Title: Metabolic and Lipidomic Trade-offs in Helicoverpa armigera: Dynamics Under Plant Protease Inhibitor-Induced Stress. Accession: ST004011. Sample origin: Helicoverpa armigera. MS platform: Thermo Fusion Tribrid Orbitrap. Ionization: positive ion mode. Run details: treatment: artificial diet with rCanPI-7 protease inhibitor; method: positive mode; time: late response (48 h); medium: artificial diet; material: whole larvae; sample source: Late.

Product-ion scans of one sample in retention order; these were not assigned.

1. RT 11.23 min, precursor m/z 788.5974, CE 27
m/z	Intensity
86.0960	0.05
124.9990	0.02
184.0721	1.00
185.0755	0.43
186.0764	0.40
187.0798	0.09
603.5303	0.19
788.5908	0.03

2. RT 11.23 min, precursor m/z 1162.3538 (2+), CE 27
m/z	Intensity
86.0959	0.07
146.9808	0.11
173.5011	0.06
184.0720	1.00
185.0754	0.05
597.4809	0.13
598.4840	0.07
623.4956	0.06
624.4979	0.04
721.4724	0.10
722.4753	0.08
747.4904	0.05
748.4913	0.03
758.5651	0.09
759.5661	0.07
780.5464	0.19
781.5488	0.13
782.5545	0.02
784.5788	0.05
785.5853	0.02
806.5590	0.08
807.5662	0.06

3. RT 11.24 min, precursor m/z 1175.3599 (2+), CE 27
m/z	Intensity
86.0959	0.07
124.9992	0.03
146.9808	0.11
173.5023	0.04
184.0720	1.00
185.0754	0.08
597.4815	0.06
598.4843	0.04
601.5131	0.02
623.4962	0.14
624.5007	0.08
721.4735	0.05
722.4756	0.03
747.4884	0.10
748.4922	0.06
758.5652	0.04
759.5667	0.04
780.5461	0.11
781.5473	0.06
784.5798	0.09
785.5823	0.06
806.5616	0.18
807.5656	0.13
808.5645	0.03

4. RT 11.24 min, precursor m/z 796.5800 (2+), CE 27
m/z	Intensity
86.0959	0.05
146.9807	0.10
162.9546	0.02
184.0720	1.00
185.0754	0.07
601.5142	0.03
602.5178	0.02
623.4966	0.14
624.4998	0.14
625.5040	0.02
737.4462	0.05
747.4880	0.09
748.4916	0.10
749.4946	0.03
784.5803	0.05
785.5828	0.06
806.5610	0.11
807.5646	0.12
808.5684	0.03

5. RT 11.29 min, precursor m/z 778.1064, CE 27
m/z	Intensity
86.0957	0.16
164.0065	0.13
184.0724	1.00
252.9098	0.13
257.9693	0.14
405.0443	0.14
405.7236	0.18
435.0863	0.16
595.4642	0.32
605.5450	0.44
642.4337	0.16
700.1179	0.16

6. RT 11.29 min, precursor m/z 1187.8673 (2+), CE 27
m/z	Intensity
86.0959	0.07
124.9990	0.03
146.9806	0.11
173.4987	0.06
184.0719	1.00
185.0753	0.04
601.5154	0.04
623.4963	0.22
624.4999	0.08
747.4881	0.20
748.4924	0.07
784.5794	0.19
785.5825	0.07
806.5609	0.34
807.5646	0.13
808.5667	0.02

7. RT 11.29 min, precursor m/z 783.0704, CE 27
m/z	Intensity
86.0960	0.04
184.0721	1.00
185.0753	0.02

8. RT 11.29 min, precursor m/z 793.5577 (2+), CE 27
m/z	Intensity
83.0530	0.02
86.0959	0.24
86.7262	0.03
146.9807	0.80
173.5003	0.32
184.0719	0.17
185.0753	0.04
318.0770	0.02
384.5336	0.03
560.3472	0.02
575.4993	0.14
576.5010	0.03
597.4811	0.96
598.4846	0.14
601.5153	0.15
604.5333	0.25
623.4965	1.00
624.5011	0.12
721.4727	0.64
722.4727	0.11
734.4943	0.03
747.4879	0.60
748.4916	0.09
780.5458	0.80
781.5505	0.17
806.5612	0.69
807.5594	0.14
1143.3695	0.02

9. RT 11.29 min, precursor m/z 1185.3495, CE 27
m/z	Intensity
86.0959	0.31
118.9515	0.03
126.8916	0.03
146.9807	0.69
169.8035	0.03
184.0722	0.04
198.0872	0.05
205.1920	0.03
407.4548	0.05
407.4846	0.05
465.2356	0.06
575.4982	0.11
597.4811	0.55
598.4841	0.09
601.5142	0.19
623.4965	1.00
624.5013	0.13
629.7460	0.04
721.4720	0.26
722.4785	0.04
747.4890	0.44
748.4905	0.07
780.5467	0.22
781.5488	0.05
806.5619	0.45
807.5591	0.07

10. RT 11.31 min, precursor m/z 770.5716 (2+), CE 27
m/z	Intensity
86.0959	0.03
146.9808	0.02
184.0720	1.00
597.4811	0.02
598.4836	0.02
629.5367	0.04
770.5651	0.09
781.5490	0.02

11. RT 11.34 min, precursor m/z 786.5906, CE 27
m/z	Intensity
86.0960	0.03
184.0722	1.00
185.0753	0.24
186.0762	0.09

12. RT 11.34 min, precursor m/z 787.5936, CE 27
m/z	Intensity
86.0960	0.04
124.9990	0.02
184.0722	1.00
185.0754	0.34
186.0763	0.24
187.0797	0.03
787.5887	0.02

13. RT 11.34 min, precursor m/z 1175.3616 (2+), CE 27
m/z	Intensity
86.0959	0.08
146.9807	0.10
173.5022	0.04
184.0719	1.00
185.0755	0.07
597.4803	0.07
598.4852	0.03
601.5142	0.02
623.4962	0.15
624.5002	0.10
721.4733	0.06
722.4774	0.04
747.4886	0.10
748.4926	0.06
758.5635	0.06
759.5690	0.03
780.5469	0.11
781.5471	0.06
784.5795	0.09
785.5827	0.06
806.5618	0.19
807.5648	0.11
808.5722	0.03

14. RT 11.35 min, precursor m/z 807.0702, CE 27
m/z	Intensity
86.0960	0.16
146.9808	0.68
465.2347	0.03
467.2499	0.03
601.5150	0.24
602.5184	0.04
623.4967	1.00
624.5001	0.21
747.4885	0.29
748.4921	0.07

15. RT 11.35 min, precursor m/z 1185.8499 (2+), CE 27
m/z	Intensity
83.0533	0.03
86.0959	0.18
146.9807	0.46
148.8335	0.03
148.8449	0.06
173.4965	0.05
173.5049	0.04
184.0719	0.09
198.0873	0.06
337.2719	0.04
575.4990	0.06
597.4818	0.36
598.4833	0.13
601.5161	0.11
602.5172	0.03
623.4966	0.81
624.4998	0.23
625.5029	0.03
721.4726	0.39
722.4748	0.13
747.4884	0.74
748.4937	0.21
780.5456	0.60
781.5475	0.20
806.5612	1.00
806.6494	0.04
807.5648	0.38
808.5668	0.04

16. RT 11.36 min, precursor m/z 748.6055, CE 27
m/z	Intensity
86.0959	0.03
184.0720	1.00
185.0754	0.16

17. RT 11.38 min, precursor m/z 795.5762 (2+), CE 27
m/z	Intensity
86.0960	0.05
146.9808	0.11
184.0720	1.00
185.0755	0.03
601.5150	0.05
606.5498	0.04
623.4967	0.25
624.5003	0.04
747.4884	0.17
748.4915	0.03
784.5797	0.10
806.5613	0.23
807.5649	0.05

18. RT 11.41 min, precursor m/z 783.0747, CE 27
m/z	Intensity
86.0959	0.03
184.0720	1.00
185.0752	0.02

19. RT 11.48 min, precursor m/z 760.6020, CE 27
m/z	Intensity
86.0960	0.03
184.0722	1.00
185.0754	0.23
186.0762	0.08

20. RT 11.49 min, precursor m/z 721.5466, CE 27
m/z	Intensity
81.0694	0.03
83.0851	0.03
95.0850	0.04
97.1006	0.02
109.1006	0.03
184.0719	0.37
185.0754	0.08
186.0760	0.03
239.2353	0.02
266.2539	0.03
578.5179	0.25
579.5212	0.19
580.5242	1.00

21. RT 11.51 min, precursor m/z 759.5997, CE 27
m/z	Intensity
86.0960	0.03
184.0722	1.00
185.0753	0.12

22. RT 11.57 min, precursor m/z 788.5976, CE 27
m/z	Intensity
86.0959	0.05
184.0719	1.00
185.0755	0.36
186.0762	0.35
187.0797	0.08
197.0794	0.03
603.5300	0.23
788.5940	0.03

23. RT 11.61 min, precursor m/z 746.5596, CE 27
m/z	Intensity
81.0695	0.03
95.0851	0.05
97.1007	0.02
109.1006	0.03
123.1161	0.02
184.0721	0.47
603.5311	0.09
604.5345	0.12
605.5375	1.00

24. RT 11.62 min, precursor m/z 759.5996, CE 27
m/z	Intensity
86.0960	0.03
184.0722	1.00
185.0753	0.12

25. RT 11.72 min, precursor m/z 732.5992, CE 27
m/z	Intensity
86.0960	0.03
184.0721	1.00
185.0754	0.15
186.0763	0.04
591.5305	0.15

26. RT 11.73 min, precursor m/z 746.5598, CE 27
m/z	Intensity
81.0695	0.03
95.0850	0.04
97.1007	0.02
109.1006	0.03
123.1161	0.02
184.0721	0.45
603.5308	0.09
604.5343	0.13
605.5372	1.00

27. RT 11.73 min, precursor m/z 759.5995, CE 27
m/z	Intensity
86.0960	0.03
184.0722	1.00
185.0753	0.12

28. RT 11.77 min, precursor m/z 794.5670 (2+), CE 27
m/z	Intensity
81.0693	0.03
86.0960	0.11
95.0849	0.03
107.0847	0.02
109.1004	0.03
119.0846	0.02
121.1004	0.03
146.9807	0.31
147.1160	0.04
149.1313	0.02
159.1156	0.03
161.1316	0.02
173.5038	0.05
184.0720	1.00
189.1622	0.02
437.3376	0.04
589.5148	0.10
599.4966	0.06
605.5457	0.04
611.4969	0.57
623.4954	0.07
653.5443	0.08
723.4880	0.04
735.4882	0.44
747.4852	0.05
782.5595	0.06
794.5575	0.57
806.5594	0.06

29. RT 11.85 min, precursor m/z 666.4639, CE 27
m/z	Intensity
385.1446	0.02
440.2034	0.09
441.2063	0.17
442.2093	0.11
495.2629	0.04
496.2658	0.33
497.2687	1.00
498.2716	1.00
552.3276	0.10
553.3311	0.54
554.3340	0.87
609.3934	0.11
610.3964	0.39
666.4591	0.07

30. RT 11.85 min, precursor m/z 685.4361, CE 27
m/z	Intensity
685.2914	0.01
685.3201	0.01
685.4307	1.00
685.5696	0.01

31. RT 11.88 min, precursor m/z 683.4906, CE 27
m/z	Intensity
440.2035	0.03
441.2069	0.06
442.2087	0.03
495.2621	0.02
496.2657	0.19
497.2686	0.54
498.2716	0.53
552.3279	0.13
553.3310	0.66
554.3339	1.00
608.3898	0.03
609.3932	0.31
610.3963	0.97
666.4586	0.46

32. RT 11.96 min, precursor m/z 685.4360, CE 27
m/z	Intensity
612.4022	0.01
685.4307	1.00

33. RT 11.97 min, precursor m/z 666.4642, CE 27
m/z	Intensity
384.1405	0.02
385.1438	0.02
440.2038	0.09
441.2064	0.16
442.2089	0.11
495.2627	0.04
496.2656	0.36
497.2687	1.00
498.2716	0.98
552.3276	0.10
553.3311	0.54
554.3339	0.92
609.3934	0.13
610.3964	0.40
666.4589	0.08

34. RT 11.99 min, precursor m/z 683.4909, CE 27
m/z	Intensity
440.2036	0.03
441.2059	0.05
442.2095	0.05
495.2619	0.02
496.2660	0.18
497.2688	0.56
498.2717	0.56
552.3285	0.12
553.3311	0.63
554.3341	1.00
608.3895	0.03
609.3932	0.29
610.3964	0.98
615.4915	0.20
666.4591	0.43

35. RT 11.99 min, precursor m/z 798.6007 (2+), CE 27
m/z	Intensity
86.0960	0.03
146.9808	0.04
184.0720	1.00
185.0755	0.04
625.5121	0.05
626.5159	0.05
749.5044	0.04
750.5065	0.04
786.5963	0.02
787.5986	0.03
798.5997	0.06
808.5772	0.05
809.5806	0.06

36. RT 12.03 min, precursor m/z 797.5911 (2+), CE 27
m/z	Intensity
86.0960	0.05
146.9807	0.08
184.0720	1.00
185.0755	0.05
603.5297	0.04
625.5122	0.16
626.5164	0.02
738.5267	0.02
749.5040	0.13
750.5078	0.02
786.5952	0.07
808.5769	0.18
809.5790	0.03

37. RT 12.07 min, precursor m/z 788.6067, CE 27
m/z	Intensity
86.0960	0.03
184.0722	1.00
185.0753	0.24
186.0762	0.09
788.6021	0.02

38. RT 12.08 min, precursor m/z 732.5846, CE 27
m/z	Intensity
86.0960	0.02
184.0722	1.00
185.0754	0.14

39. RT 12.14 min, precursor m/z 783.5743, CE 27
m/z	Intensity
86.0959	0.06
146.9808	0.13
184.0720	1.00
185.0755	0.12
578.5186	0.05
599.4970	0.03
600.4988	0.13
724.4897	0.05
783.5645	0.06

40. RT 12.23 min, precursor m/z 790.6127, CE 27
m/z	Intensity
86.0959	0.04
124.9990	0.02
184.0719	1.00
185.0754	0.41
186.0762	0.38
187.0797	0.09
605.5444	0.04
790.6114	0.03

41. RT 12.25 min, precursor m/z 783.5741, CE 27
m/z	Intensity
86.0959	0.05
124.9990	0.02
146.9807	0.12
184.0719	1.00
185.0754	0.12
578.5182	0.04
599.4964	0.02
600.4989	0.13
724.4908	0.06
783.5651	0.06

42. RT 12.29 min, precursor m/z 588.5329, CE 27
m/z	Intensity
283.2609	0.01
588.5282	1.00

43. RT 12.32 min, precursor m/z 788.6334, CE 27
m/z	Intensity
86.0960	0.03
184.0722	1.00
185.0754	0.22
186.0763	0.08

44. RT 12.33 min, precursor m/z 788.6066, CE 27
m/z	Intensity
86.0960	0.03
184.0722	1.00
185.0754	0.22
186.0763	0.07

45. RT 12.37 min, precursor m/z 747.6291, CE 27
m/z	Intensity
86.0960	0.03
184.0721	1.00
185.0755	0.21
186.0763	0.08
605.5459	0.03
606.5492	0.41

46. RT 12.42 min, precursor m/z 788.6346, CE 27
m/z	Intensity
86.0960	0.03
184.0722	1.00
185.0754	0.21
186.0763	0.07

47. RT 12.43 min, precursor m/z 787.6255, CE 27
m/z	Intensity
86.0960	0.03
184.0721	1.00
185.0753	0.11

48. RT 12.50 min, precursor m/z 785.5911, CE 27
m/z	Intensity
86.0959	0.03
184.0720	1.00
185.0755	0.11

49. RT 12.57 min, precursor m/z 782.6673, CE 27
m/z	Intensity
81.0695	0.04
86.0960	0.04
93.0694	0.03
95.0850	0.05
105.0693	0.03
107.0849	0.05
109.1006	0.04
119.0848	0.04
121.1004	0.04
123.1161	0.02
133.1004	0.03
135.1160	0.03
145.1002	0.02
146.9808	0.05
147.1159	0.05
149.1315	0.03
159.1158	0.03
161.1314	0.03
173.1314	0.02
175.1469	0.02
184.0721	1.00
577.5155	0.02
599.4974	0.06
723.4863	0.02

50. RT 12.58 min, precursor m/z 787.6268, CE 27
m/z	Intensity
86.0960	0.03
184.0723	1.00
185.0753	0.12

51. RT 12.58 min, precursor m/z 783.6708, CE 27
m/z	Intensity
81.0694	0.04
86.0959	0.04
93.0693	0.03
95.0850	0.04
105.0692	0.03
107.0849	0.04
109.1005	0.04
119.0848	0.03
121.1004	0.04
123.1160	0.03
135.1159	0.03
146.9807	0.04
147.1158	0.04
149.1315	0.03
159.1158	0.03
161.1313	0.02
184.0720	1.00
185.0755	0.12
578.5187	0.02
600.4998	0.05
724.4888	0.02
